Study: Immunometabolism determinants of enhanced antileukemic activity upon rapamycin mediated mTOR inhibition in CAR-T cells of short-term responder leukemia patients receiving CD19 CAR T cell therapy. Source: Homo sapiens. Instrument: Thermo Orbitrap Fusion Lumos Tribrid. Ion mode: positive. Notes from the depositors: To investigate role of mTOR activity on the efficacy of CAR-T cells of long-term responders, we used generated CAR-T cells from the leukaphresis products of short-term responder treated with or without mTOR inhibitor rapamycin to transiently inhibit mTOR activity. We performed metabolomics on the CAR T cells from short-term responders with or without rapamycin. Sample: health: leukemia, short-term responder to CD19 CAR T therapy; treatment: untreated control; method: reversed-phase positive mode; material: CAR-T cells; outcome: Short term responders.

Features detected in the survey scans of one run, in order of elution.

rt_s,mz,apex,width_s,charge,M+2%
817,387.2373,3.0e5,5,-,-
818,374.2537,3.0e5,22,-,-
819,611.1572,1.5e6,4,1,-
819,393.2266,4.4e5,87,-,-
819,369.2633,4.2e5,38,-,-
819,151.1481,3.5e5,17,-,-
819,403.2319,3.4e5,26,-,-
819,673.3770,3.0e5,12,-,-
819,509.3097,2.9e5,5,-,-
819,628.1839,1.2e6,4,1,-
819,279.1207,3.4e5,33,-,-
819,320.1706,2.9e5,10,-,-
820,149.0597,8.4e5,5,-,-
820,391.2467,4.7e5,34,-,-
820,338.2174,3.3e5,9,-,-
820,330.1910,2.9e5,6,-,-
820,437.1936,2.0e6,7,1,-
820,432.2383,1.0e6,4,1,-
820,270.2428,8.2e5,9,-,-
820,371.3269,4.3e5,4,-,-
820,430.3892,4.1e5,7,-,-
820,460.2694,3.5e5,2,-,-
820,381.2627,3.2e5,18,-,-
820,386.2900,3.1e5,11,-,-
820,163.1481,3.1e5,18,-,-
821,483.2946,4.5e5,106,-,-
821,337.1048,4.3e5,4,-,-
821,328.2482,3.6e5,5,-,-
821,462.3064,3.4e5,10,-,-
822,378.2123,1.6e6,7,-,-
822,170.0964,6.9e5,4,-,-
822,388.2694,3.6e5,17,-,-
822,422.2750,3.2e5,15,-,-
822,318.2641,3.1e5,7,-,-
822,284.9109,3.1e5,19,-,-
822,313.2012,3.0e5,7,-,-
822,335.2198,1.6e6,25,1,-
822,277.2162,5.9e5,52,-,-
822,423.2367,5.9e5,161,-,-
822,407.2420,4.8e5,70,-,-
